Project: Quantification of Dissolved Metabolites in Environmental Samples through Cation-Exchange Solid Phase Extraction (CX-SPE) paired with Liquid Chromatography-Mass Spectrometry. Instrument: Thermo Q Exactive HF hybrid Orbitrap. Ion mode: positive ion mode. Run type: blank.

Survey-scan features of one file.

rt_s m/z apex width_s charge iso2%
633 194.129 3.9e4 8 - -
633 215.103 3.4e4 7 - -
633 84.045 3.3e4 11 - -
633 137.107 3.0e4 17 - -
633 76.076 3.0e4 8 - -
633 245.114 2.8e4 16 - -
633 133.063 2.6e4 9 - -
633 230.150 2.4e4 216 - -
633 176.139 2.3e4 49 - -
634 447.692 8.4e4 66 2 -
634 105.045 7.7e4 8 - -
634 247.140 2.3e4 8 - -
634 189.087 2.1e4 12 - -
634 243.150 2.1e4 7 - -
634 291.069 1.9e4 20 - -
634 273.147 1.7e4 29 - -
634 178.986 1.7e4 19 - -
634 506.040 1.5e4 8 - -
635 150.066 2.2e4 8 - -
635 98.985 1.8e4 37 - -
636 226.122 9.9e4 143 - -
636 139.098 4.6e4 7 - -
636 112.040 2.0e4 123 - -
636 218.103 2.0e4 6 - -
636 121.076 1.9e4 117 - -
636 175.108 1.7e4 17 - -
637 214.127 1.6e4 8 - -
637 149.060 1.6e4 48 - -
639 173.129 2.0e4 15 - -
640 180.102 1.6e4 8 - -
640 158.081 1.5e4 106 - -
641 109.102 1.8e4 6 - -
641 369.102 1.5e4 8 - -
641 148.112 1.4e4 13 - -
641 229.199 1.6e4 28 - -
641 237.076 1.5e4 6 - -
642 252.144 6.2e4 95 - -
643 106.053 4.4e4 8 - -
643 515.988 2.1e4 72 - -
643 525.106 1.5e4 16 - -
